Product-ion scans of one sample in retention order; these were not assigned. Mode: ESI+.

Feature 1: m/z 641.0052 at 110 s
280.010 ... 17
332.913 ... 17
335.189 ... 20
337.105 ... 20
359.263 ... 18
392.931 ... 16
410.902 ... 20
417.114 ... 28
420.072 ... 21
422.436 ... 19
464.477 ... 23
493.770 ... 18
496.985 ... 19
518.002 ... 19
556.905 ... 21
582.014 ... 36
602.016 ... 100
618.995 ... 16
623.017 ... 19

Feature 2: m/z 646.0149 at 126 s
149.061 ... 7
337.096 ... 6
366.950 ... 5
372.846 ... 7
407.436 ... 7
445.366 ... 5
446.111 ... 7
449.905 ... 6
488.497 ... 6
491.817 ... 6
497.179 ... 6
499.886 ... 7
504.994 ... 6
510.803 ... 6
542.989 ... 10
569.090 ... 7
622.031 ... 9
644.007 ... 100

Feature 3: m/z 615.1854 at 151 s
301.073 ... 11
337.104 ... 100
338.108 ... 18
339.111 ... 3
462.085 ... 4

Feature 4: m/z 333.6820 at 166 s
105.033 ... 39
106.062 ... 6
110.072 ... 17
149.009 ... 5
149.059 ... 100
150.061 ... 10
162.068 ... 6
167.018 ... 8
169.014 ... 6
169.093 ... 5
183.921 ... 8
189.028 ... 7
191.040 ... 7
192.009 ... 7
193.070 ... 6
194.956 ... 5
213.890 ... 10
235.084 ... 10
251.072 ... 8
269.115 ... 7
275.150 ... 7
295.197 ... 11
301.993 ... 5
318.178 ... 6
331.212 ... 11

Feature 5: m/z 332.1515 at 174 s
105.033 ... 54
149.060 ... 100
150.062 ... 13
158.928 ... 7
176.050 ... 5
191.039 ... 7
217.934 ... 7
224.111 ... 6
248.890 ... 6
250.949 ... 5
257.914 ... 8
260.976 ... 6
275.127 ... 5
295.209 ... 5
313.201 ... 7

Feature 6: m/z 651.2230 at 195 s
115.036 ... 6
314.885 ... 6
337.107 ... 100
337.285 ... 7
338.105 ... 13
339.117 ... 5
439.137 ... 6
470.970 ... 4
484.343 ... 4
484.816 ... 4
531.002 ... 5
577.219 ... 4
617.314 ... 6
622.028 ... 14

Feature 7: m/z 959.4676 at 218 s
117.066 ... 7
183.147 ... 52
211.142 ... 39
212.143 ... 8
217.080 ... 9
274.096 ... 8
284.164 ... 8
286.178 ... 100
287.182 ... 17
314.076 ... 7
337.107 ... 13
385.238 ... 9
641.591 ... 7
644.008 ... 7
689.313 ... 7
699.023 ... 6
780.771 ... 7
800.869 ... 8
801.845 ... 7
809.978 ... 7
813.344 ... 8
859.406 ... 12
880.670 ... 7
883.940 ... 7
888.198 ... 7
888.419 ... 7
888.701 ... 8
899.495 ... 9

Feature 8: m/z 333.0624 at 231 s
105.033 ... 30
106.038 ... 9
121.031 ... 4
141.021 ... 4
147.079 ... 5
149.060 ... 100
150.059 ... 6
156.953 ... 4
163.021 ... 5
177.045 ... 10
182.018 ... 5
189.037 ... 4
194.944 ... 5
198.016 ... 4
207.051 ... 4
210.950 ... 5
224.957 ... 5
247.067 ... 5
248.061 ... 4
251.009 ... 4
251.086 ... 4
257.161 ... 4
279.024 ... 4
289.164 ... 6
291.135 ... 4
323.229 ... 4
331.214 ... 12
333.059 ... 55

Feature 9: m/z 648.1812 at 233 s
311.080 ... 4
333.062 ... 74
334.062 ... 13
335.061 ... 17
336.059 ... 5
337.104 ... 100
338.104 ... 24

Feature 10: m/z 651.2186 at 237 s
239.971 ... 7
260.987 ... 8
313.900 ... 7
315.005 ... 8
333.062 ... 9
334.071 ... 13
337.102 ... 100
338.111 ... 35
347.980 ... 6
374.134 ... 7
390.091 ... 6
411.090 ... 6
415.924 ... 7
418.288 ... 7
424.835 ... 6
442.922 ... 6
461.977 ... 6
464.868 ... 7
478.472 ... 6
481.525 ... 8
505.111 ... 7
517.183 ... 6
576.303 ... 8
589.027 ... 6
597.636 ... 7
602.028 ... 8
622.030 ... 8
640.542 ... 6

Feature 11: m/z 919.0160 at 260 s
102.072 ... 66
120.084 ... 49
129.103 ... 72
183.154 ... 89
200.111 ... 58
205.116 ... 72
286.275 ... 48
294.176 ... 49
296.171 ... 55
298.177 ... 92
298.206 ... 57
311.213 ... 55
313.186 ... 46
313.205 ... 61
315.685 ... 51
365.202 ... 63
372.153 ... 49
487.175 ... 61
539.356 ... 47
550.265 ... 47
587.676 ... 49
634.911 ... 61
636.862 ... 100
671.423 ... 68
729.095 ... 46
811.141 ... 49
848.686 ... 49
862.487 ... 48

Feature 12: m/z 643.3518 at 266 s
116.074 ... 47
168.973 ... 27
198.130 ... 28
199.116 ... 37
201.113 ... 33
217.132 ... 49
218.140 ... 38
226.119 ... 88
227.120 ... 27
229.103 ... 46
230.215 ... 29
245.128 ... 61
250.122 ... 40
268.173 ... 37
328.167 ... 59
341.146 ... 50
381.217 ... 33
400.217 ... 28
402.751 ... 31
415.932 ... 30
439.210 ... 29
457.457 ... 39
486.000 ... 31
507.234 ... 27
516.060 ... 29
524.616 ... 37
562.053 ... 28
602.022 ... 100

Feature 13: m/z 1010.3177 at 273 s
136.078 ... 31
169.133 ... 61
171.115 ... 31
183.149 ... 61
197.129 ... 93
205.120 ... 58
211.145 ... 69
230.110 ... 36
268.160 ... 30
280.167 ... 100
282.180 ... 35
298.176 ... 49
313.193 ... 34
325.185 ... 88
396.222 ... 97
397.225 ... 28
408.223 ... 31
413.725 ... 42
426.231 ... 30
448.231 ... 31
470.272 ... 39
509.308 ... 75
572.325 ... 59
572.836 ... 32
622.389 ... 56
658.369 ... 27
729.401 ... 50
862.480 ... 73

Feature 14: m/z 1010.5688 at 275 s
143.119 ... 40
169.133 ... 75
183.149 ... 65
197.128 ... 100
205.118 ... 93
211.142 ... 25
230.113 ... 40
268.168 ... 26
280.166 ... 63
282.178 ... 32
298.176 ... 33
313.187 ... 32
325.190 ... 73
396.226 ... 79
413.732 ... 35
415.253 ... 27
426.234 ... 61
448.229 ... 47
509.313 ... 42
566.332 ... 36
572.331 ... 27
572.826 ... 28
622.389 ... 54
679.412 ... 26
729.403 ... 67
784.945 ... 29
862.478 ... 77
863.482 ... 29

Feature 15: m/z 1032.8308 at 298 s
136.078 ... 11
183.150 ... 19
200.142 ... 13
204.084 ... 23
209.088 ... 11
211.141 ... 29
226.117 ... 100
227.119 ... 11
257.127 ... 17
269.161 ... 12
309.169 ... 12
324.185 ... 12
342.183 ... 10
353.196 ... 11
354.178 ... 29
421.284 ... 13
436.254 ... 47
458.264 ... 15
478.276 ... 12
498.852 ... 16
507.233 ... 12
601.320 ... 10
685.724 ... 13
687.889 ... 11
697.359 ... 16
813.425 ... 11
938.007 ... 12
968.549 ... 11

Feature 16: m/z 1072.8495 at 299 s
101.074 ... 22
129.103 ... 13
168.063 ... 20
169.129 ... 21
183.148 ... 67
186.078 ... 15
197.132 ... 14
198.124 ... 21
211.145 ... 31
226.118 ... 100
228.137 ... 19
309.152 ... 16
323.177 ... 18
327.165 ... 20
339.200 ... 16
354.176 ... 13
366.142 ... 13
379.237 ... 14
436.254 ... 20
484.792 ... 14
507.225 ... 21
511.294 ... 20
573.844 ... 13
598.320 ... 19
624.363 ... 17
640.381 ... 33
753.446 ... 17
1059.601 ... 13

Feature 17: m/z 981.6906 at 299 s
110.072 ... 29
115.086 ... 24
129.101 ... 23
169.133 ... 23
183.149 ... 100
198.124 ... 35
200.139 ... 24
211.144 ... 73
226.117 ... 100
226.153 ... 21
227.120 ... 29
252.109 ... 17
309.156 ... 24
323.171 ... 37
327.163 ... 21
339.205 ... 19
354.178 ... 35
426.230 ... 17
436.254 ... 26
453.243 ... 25
507.222 ... 26
511.288 ... 31
598.307 ... 19
624.371 ... 28
625.373 ... 19
729.418 ... 31
862.481 ... 19
946.540 ... 18

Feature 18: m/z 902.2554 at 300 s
110.072 ... 17
169.133 ... 15
183.149 ... 40
198.123 ... 22
211.145 ... 27
217.136 ... 18
226.117 ... 100
226.155 ... 16
227.120 ... 11
233.130 ... 15
244.165 ... 10
260.102 ... 11
323.171 ... 33
327.168 ... 17
354.177 ... 14
436.258 ... 21
453.250 ... 12
507.219 ... 12
511.293 ... 10
533.311 ... 12
598.300 ... 10
599.300 ... 10
624.366 ... 16
625.372 ... 10
640.373 ... 12
687.386 ... 11
687.875 ... 13
697.369 ... 17

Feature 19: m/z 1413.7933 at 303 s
115.085 ... 8
183.149 ... 12
211.147 ... 17
226.117 ... 100
227.118 ... 14
268.171 ... 12
298.177 ... 9
323.166 ... 19
327.163 ... 12
339.202 ... 16
341.185 ... 52
343.188 ... 9
436.256 ... 28
437.260 ... 10
440.248 ... 18
511.283 ... 23
533.304 ... 10
598.303 ... 18
624.369 ... 17
625.367 ... 9
1059.623 ... 17
1245.652 ... 12
1246.652 ... 19
1407.678 ... 19
1407.864 ... 11
1408.019 ... 18
1408.126 ... 12
1408.434 ... 8

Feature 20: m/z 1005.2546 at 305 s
110.071 ... 13
136.078 ... 12
169.136 ... 18
181.098 ... 11
183.148 ... 34
211.145 ... 35
212.145 ... 13
217.135 ... 13
226.119 ... 100
226.157 ... 21
323.169 ... 25
327.169 ... 11
339.204 ... 15
340.164 ... 10
341.182 ... 12
354.177 ... 19
388.167 ... 9
408.255 ... 10
436.254 ... 13
470.252 ... 10
480.319 ... 11
507.221 ... 18
598.297 ... 10
624.371 ... 15
625.375 ... 9
697.368 ... 11
753.444 ... 9
889.526 ... 10

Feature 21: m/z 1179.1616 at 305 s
183.149 ... 18
198.123 ... 11
211.143 ... 24
226.118 ... 100
226.153 ... 14
227.114 ... 8
309.150 ... 9
323.174 ... 32
327.167 ... 9
341.180 ... 51
342.185 ... 18
422.230 ... 8
436.257 ... 27
437.261 ... 8
440.251 ... 11
452.284 ... 8
470.248 ... 9
511.288 ... 10
533.312 ... 11
598.306 ... 11
624.371 ... 13
625.367 ... 7
640.373 ... 14
697.378 ... 10
887.478 ... 11
905.480 ... 15
1059.625 ... 12
1060.620 ... 7

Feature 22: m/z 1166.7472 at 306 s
183.150 ... 52
211.144 ... 39
226.119 ... 100
226.153 ... 20
257.124 ... 15
309.155 ... 21
323.170 ... 46
327.166 ... 29
339.204 ... 21
354.175 ... 25
408.259 ... 15
436.257 ... 45
452.284 ... 16
470.245 ... 26
484.789 ... 17
507.226 ... 17
511.289 ... 26
598.302 ... 35
624.370 ... 33
631.373 ... 16
640.378 ... 25
640.881 ... 18
784.944 ... 18
946.542 ... 16
1015.829 ... 16
1059.618 ... 19
1060.625 ... 16
1143.647 ... 22

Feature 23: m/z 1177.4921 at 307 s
129.102 ... 9
169.096 ... 10
183.151 ... 14
198.126 ... 19
211.144 ... 12
226.117 ... 100
226.155 ... 14
227.120 ... 15
240.094 ... 9
309.153 ... 8
323.170 ... 23
327.160 ... 18
339.201 ... 10
341.181 ... 63
342.190 ... 13
408.262 ... 10
436.256 ... 27
470.234 ... 9
511.290 ... 12
512.291 ... 11
533.306 ... 11
598.303 ... 11
624.368 ... 17
640.382 ... 16
697.377 ... 10
698.360 ... 8
905.496 ... 15
1060.611 ... 9

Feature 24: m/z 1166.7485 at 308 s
129.102 ... 15
183.148 ... 70
198.126 ... 24
211.143 ... 77
226.119 ... 100
226.155 ... 18
309.151 ... 22
323.171 ... 39
327.165 ... 19
339.203 ... 17
436.255 ... 50
453.240 ... 23
470.244 ... 30
484.783 ... 19
511.288 ... 33
598.305 ... 32
624.370 ... 28
626.380 ... 16
640.376 ... 34
640.877 ... 17
753.450 ... 19
862.475 ... 21
863.477 ... 16
946.531 ... 22
1016.320 ... 20
1059.615 ... 22
1143.646 ... 25
1144.643 ... 15

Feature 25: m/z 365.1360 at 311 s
112.951 ... 6
118.997 ... 4
128.984 ... 5
167.023 ... 11
183.075 ... 4
201.978 ... 5
202.100 ... 5
207.962 ... 4
210.925 ... 4
219.059 ... 5
219.089 ... 40
228.857 ... 4
237.102 ... 100
238.106 ... 7
252.970 ... 5
255.117 ... 8
268.962 ... 4
279.153 ... 4
280.888 ... 5
293.052 ... 4
324.859 ... 4
327.195 ... 4

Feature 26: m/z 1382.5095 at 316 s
211.142 ... 27
226.119 ... 38
244.165 ... 24
268.165 ... 52
310.215 ... 28
318.150 ... 34
367.234 ... 39
410.241 ... 48
453.246 ... 30
465.210 ... 21
480.327 ... 21
566.332 ... 31
584.308 ... 30
636.304 ... 21
682.362 ... 34
736.363 ... 35
737.362 ... 20
922.512 ... 21
924.460 ... 24
961.464 ... 21
1167.608 ... 23
1168.617 ... 29
1171.606 ... 24
1284.700 ... 23
1285.707 ... 32
1363.733 ... 100
1364.735 ... 57
1365.717 ... 22

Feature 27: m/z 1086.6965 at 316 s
169.133 ... 20
183.148 ... 43
197.127 ... 16
198.126 ... 18
211.145 ... 41
226.119 ... 100
226.154 ... 16
268.127 ... 61
286.138 ... 41
323.172 ... 28
325.186 ... 19
327.162 ... 26
339.202 ... 18
354.174 ... 32
371.223 ... 16
381.212 ... 46
399.224 ... 32
408.263 ... 17
436.254 ... 37
453.248 ... 18
470.241 ... 18
511.288 ... 21
533.307 ... 17
572.320 ... 19
598.302 ... 24
624.373 ... 27
862.474 ... 19
946.536 ... 18

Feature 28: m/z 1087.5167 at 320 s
169.133 ... 26
183.151 ... 39
185.092 ... 17
211.144 ... 74
226.119 ... 100
227.122 ... 30
245.127 ... 19
252.108 ... 19
268.133 ... 30
286.142 ... 28
309.150 ... 21
323.177 ... 44
327.163 ... 19
340.161 ... 17
354.181 ... 34
371.233 ... 28
381.218 ... 27
399.220 ... 42
408.259 ... 26
436.256 ... 49
453.248 ... 22
470.238 ... 22
511.287 ... 47
598.318 ... 18
661.365 ... 18
697.368 ... 22
840.433 ... 22
862.488 ... 24

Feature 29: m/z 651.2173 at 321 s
167.021 ... 8
180.981 ... 4
208.047 ... 5
234.075 ... 4
246.959 ... 4
254.037 ... 7
285.059 ... 4
291.052 ... 4
304.891 ... 5
307.017 ... 5
336.959 ... 5
337.104 ... 100
338.112 ... 14
339.103 ... 4
354.862 ... 4
371.896 ... 7
374.871 ... 5
376.206 ... 6
409.051 ... 6
413.351 ... 4
471.054 ... 5
471.110 ... 5
473.075 ... 5
478.504 ... 4
534.141 ... 4
540.147 ... 4
558.999 ... 5
622.033 ... 11

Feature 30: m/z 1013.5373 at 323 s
110.075 ... 19
115.086 ... 13
169.135 ... 13
183.146 ... 30
198.129 ... 17
211.145 ... 29
226.120 ... 100
227.128 ... 13
228.133 ... 14
233.128 ... 16
261.123 ... 13
262.108 ... 14
323.168 ... 17
324.222 ... 14
337.154 ... 12
365.214 ... 13
388.168 ... 12
424.261 ... 13
436.260 ... 21
453.245 ... 13
480.320 ... 17
489.280 ... 17
507.220 ... 14
511.294 ... 13
550.299 ... 14
563.303 ... 14
666.361 ... 13
787.656 ... 14

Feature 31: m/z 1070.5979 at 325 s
84.041 ... 16
110.069 ... 17
120.082 ... 17
181.104 ... 24
183.150 ... 53
197.127 ... 16
198.123 ... 18
211.143 ... 39
226.119 ... 100
226.154 ... 25
243.144 ... 16
245.124 ... 15
268.169 ... 15
309.161 ... 31
327.163 ... 24
354.176 ... 25
365.204 ... 16
410.237 ... 17
425.248 ... 15
436.263 ... 23
511.286 ... 17
552.313 ... 14
583.834 ... 16
598.309 ... 20
624.372 ... 17
625.372 ... 15
640.373 ... 36
955.550 ... 14

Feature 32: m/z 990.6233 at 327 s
110.073 ... 27
129.099 ... 11
181.100 ... 10
183.151 ... 45
198.123 ... 19
199.105 ... 19
211.142 ... 26
215.139 ... 10
217.132 ... 13
226.117 ... 100
295.180 ... 18
323.170 ... 16
325.179 ... 12
327.168 ... 10
340.176 ... 12
354.180 ... 20
408.261 ... 12
436.253 ... 12
444.245 ... 10
473.243 ... 12
511.285 ... 13
572.322 ... 11
598.299 ... 13
624.372 ... 11
640.368 ... 11
663.369 ... 16
762.430 ... 11
889.524 ... 11

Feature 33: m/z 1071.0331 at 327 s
183.156 ... 23
198.126 ... 14
211.144 ... 37
215.136 ... 11
226.118 ... 100
280.168 ... 13
323.170 ... 37
327.173 ... 14
340.189 ... 12
354.175 ... 12
426.240 ... 11
438.248 ... 10
441.243 ... 10
453.252 ... 11
473.237 ... 10
509.308 ... 11
533.313 ... 11
566.324 ... 13
615.357 ... 11
624.378 ... 21
667.347 ... 13
697.377 ... 17
698.362 ... 17
776.473 ... 14
862.480 ... 10
905.471 ... 10
947.534 ... 13
1059.618 ... 10

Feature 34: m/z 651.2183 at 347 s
251.112 ... 5
260.956 ... 6
268.052 ... 5
330.907 ... 7
331.130 ... 7
337.103 ... 100
338.109 ... 14
339.107 ... 8
343.060 ... 6
348.913 ... 6
409.053 ... 6
411.480 ... 6
437.198 ... 23
438.192 ... 8
461.189 ... 6
471.180 ... 5
475.155 ... 6
479.014 ... 8
483.712 ... 5
486.360 ... 5
501.081 ... 6
518.501 ... 6
556.274 ... 5
580.956 ... 7
584.408 ... 5
611.423 ... 6
635.038 ... 5

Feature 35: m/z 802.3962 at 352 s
174.877 ... 3
220.038 ... 10
249.925 ... 3
250.049 ... 6
254.990 ... 3
263.234 ... 6
286.065 ... 8
328.366 ... 4
337.273 ... 100
338.279 ... 25
339.161 ... 5
366.955 ... 3
368.150 ... 3
448.121 ... 4
461.893 ... 3
464.226 ... 3
470.224 ... 3
556.296 ... 5
557.328 ... 3
575.484 ... 4
614.467 ... 4
622.037 ... 3
699.111 ... 3
716.879 ... 4
766.382 ... 5

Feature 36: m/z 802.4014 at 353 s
116.921 ... 7
149.009 ... 4
149.130 ... 4
152.066 ... 7
187.030 ... 5
188.094 ... 9
197.113 ... 4
199.103 ... 4
211.139 ... 6
220.037 ... 39
220.227 ... 4
226.115 ... 10
228.120 ... 5
268.056 ... 13
286.067 ... 4
337.273 ... 100
338.276 ... 39
338.960 ... 5
339.287 ... 4
394.917 ... 4
466.128 ... 5
477.052 ... 4
487.188 ... 5
546.943 ... 4
556.301 ... 15
557.305 ... 5
562.752 ... 5
622.022 ... 8

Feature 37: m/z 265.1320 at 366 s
211.099 ... 20
229.109 ... 23
230.113 ... 2
247.122 ... 54
248.122 ... 6
249.132 ... 3
265.131 ... 100

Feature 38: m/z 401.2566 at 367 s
211.100 ... 15
229.110 ... 14
247.121 ... 52
248.124 ... 13
249.157 ... 7
265.131 ... 100
266.135 ... 9
283.145 ... 13

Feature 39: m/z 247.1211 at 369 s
110.975 ... 33
145.083 ... 15
147.076 ... 14
151.012 ... 17
157.002 ... 18
159.032 ... 14
161.084 ... 17
162.023 ... 13
165.019 ... 15
167.041 ... 17
190.961 ... 31
199.045 ... 20
199.069 ... 26
205.069 ... 17
211.067 ... 17
211.102 ... 54
217.075 ... 17
229.109 ... 89
247.122 ... 100

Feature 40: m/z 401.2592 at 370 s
135.057 ... 4
140.065 ... 6
149.012 ... 4
151.982 ... 5
158.015 ... 5
163.031 ... 7
172.959 ... 5
180.892 ... 5
195.074 ... 5
211.097 ... 14
226.076 ... 6
229.051 ... 5
229.112 ... 17
231.057 ... 5
233.071 ... 7
241.991 ... 6
247.083 ... 4
247.121 ... 49
249.153 ... 12
250.155 ... 6
265.133 ... 100
266.136 ... 11
283.140 ... 16
309.188 ... 5
311.119 ... 5
353.094 ... 5
360.257 ... 4
399.312 ... 8

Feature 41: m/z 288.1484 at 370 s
74.940 ... 4
96.991 ... 4
143.000 ... 3
167.021 ... 4
168.993 ... 3
173.050 ... 4
185.860 ... 4
187.058 ... 4
188.105 ... 4
192.955 ... 3
199.063 ... 3
203.063 ... 3
211.100 ... 8
212.105 ... 4
215.957 ... 3
229.109 ... 27
230.113 ... 4
242.096 ... 5
242.254 ... 5
246.759 ... 3
247.120 ... 49
248.120 ... 6
250.061 ... 3
264.123 ... 3
265.132 ... 100
266.131 ... 5
269.252 ... 3
273.125 ... 3

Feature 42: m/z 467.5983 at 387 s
109.101 ... 18
159.994 ... 12
171.962 ... 15
180.000 ... 10
192.134 ... 11
195.095 ... 12
209.036 ... 10
212.095 ... 11
215.024 ... 12
231.053 ... 12
238.109 ... 11
239.135 ... 30
257.140 ... 40
259.085 ... 10
274.930 ... 16
275.154 ... 100
276.152 ... 28
279.044 ... 13
289.024 ... 11
292.266 ... 10
293.166 ... 53
294.174 ... 12
294.700 ... 13
318.195 ... 11
349.148 ... 13
456.275 ... 11
456.989 ... 12
459.674 ... 10

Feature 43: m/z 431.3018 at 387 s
112.028 ... 18
121.032 ... 4
131.002 ... 37
149.011 ... 45
167.022 ... 70
168.029 ... 5
183.174 ... 9
184.178 ... 5
185.032 ... 11
203.111 ... 47
223.049 ... 100
224.049 ... 8
239.133 ... 18
257.142 ... 26
257.211 ... 17
275.153 ... 91
276.152 ... 7
293.161 ... 41
294.195 ... 38
294.695 ... 5
295.162 ... 4
303.199 ... 4
311.179 ... 4
313.171 ... 7
331.177 ... 69
332.182 ... 11
349.188 ... 69
350.192 ... 16

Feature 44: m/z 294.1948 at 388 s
79.063 ... 4
95.088 ... 8
100.996 ... 4
112.029 ... 13
112.989 ... 4
121.098 ... 4
123.117 ... 4
131.001 ... 42
145.021 ... 4
149.011 ... 56
155.009 ... 3
167.023 ... 47
168.028 ... 5
169.018 ... 5
183.172 ... 5
185.030 ... 9
189.026 ... 4
194.072 ... 3
201.179 ... 4
203.112 ... 4
223.049 ... 32
239.133 ... 25
241.065 ... 3
257.143 ... 33
257.210 ... 4
275.153 ... 100
276.160 ... 15
279.145 ... 4

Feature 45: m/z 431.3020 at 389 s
95.084 ... 7
112.028 ... 18
116.989 ... 6
131.002 ... 24
149.011 ... 32
167.022 ... 55
183.172 ... 8
185.033 ... 7
203.110 ... 25
204.112 ... 6
205.039 ... 5
223.049 ... 100
224.056 ... 8
239.130 ... 19
241.059 ... 8
257.142 ... 24
257.212 ... 8
275.153 ... 85
276.155 ... 4
293.162 ... 27
294.165 ... 10
294.192 ... 21
294.695 ... 10
311.175 ... 8
331.179 ... 30
332.180 ... 9
349.190 ... 43
350.192 ... 9

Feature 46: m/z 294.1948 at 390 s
79.055 ... 3
95.085 ... 8
109.097 ... 4
112.989 ... 3
114.027 ... 4
131.003 ... 15
134.992 ... 6
149.012 ... 19
167.022 ... 32
174.902 ... 3
185.033 ... 6
223.047 ... 15
239.135 ... 8
257.141 ... 23
257.254 ... 3
271.101 ... 4
273.134 ... 10
275.153 ... 100
279.149 ... 4

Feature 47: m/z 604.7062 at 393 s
116.984 ... 11
155.107 ... 11
191.041 ... 32
239.129 ... 21
244.994 ... 10
257.141 ... 56
258.223 ... 11
262.058 ... 11
275.152 ... 100
276.152 ... 14
284.039 ... 11
291.121 ... 12
292.771 ... 10
293.162 ... 21
294.191 ... 10
297.164 ... 11
303.213 ... 13
309.132 ... 16
323.678 ... 10
331.185 ... 18
337.115 ... 20
368.096 ... 11
381.181 ... 13
383.969 ... 10
439.215 ... 16
443.706 ... 11
511.331 ... 16
545.878 ... 11

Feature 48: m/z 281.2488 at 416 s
84.968 ... 8
95.085 ... 14
107.084 ... 10
108.043 ... 7
119.064 ... 6
121.029 ... 20
123.083 ... 11
132.083 ... 7
136.092 ... 8
149.022 ... 100
149.130 ... 9
150.028 ... 16
183.045 ... 6
195.063 ... 7
206.093 ... 7
207.096 ... 6
214.123 ... 6
223.123 ... 6
226.099 ... 6
229.101 ... 6
234.157 ... 6
239.133 ... 18
245.107 ... 6
257.141 ... 10
258.158 ... 8
266.952 ... 6
275.156 ... 67
279.182 ... 13

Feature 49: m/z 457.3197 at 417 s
239.133 ... 16
257.142 ... 21
275.153 ... 100
276.156 ... 13
277.188 ... 4
293.163 ... 42
294.167 ... 5
311.175 ... 5

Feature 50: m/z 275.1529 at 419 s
128.978 ... 1
131.063 ... 1
140.068 ... 1
146.994 ... 1
160.088 ... 1
163.026 ... 3
165.006 ... 3
165.044 ... 1
177.963 ... 1
178.016 ... 1
185.082 ... 1
195.063 ... 1
205.084 ... 1
211.083 ... 1
213.126 ... 1
219.089 ... 1
220.066 ... 1
223.151 ... 1
225.073 ... 1
233.102 ... 3
239.131 ... 28
240.136 ... 5
241.134 ... 2
241.167 ... 2
257.145 ... 26
258.145 ... 6
259.145 ... 3
275.152 ... 100

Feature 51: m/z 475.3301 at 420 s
239.133 ... 13
240.138 ... 4
257.142 ... 22
275.153 ... 100
276.159 ... 10
277.160 ... 3
293.163 ... 42
294.166 ... 6
311.178 ... 6

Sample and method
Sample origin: Homo sapiens
Acquired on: maXis
Clinical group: healthy
Method: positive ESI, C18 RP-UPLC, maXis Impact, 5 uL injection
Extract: methanol-water (4:1)
Material: breast milk
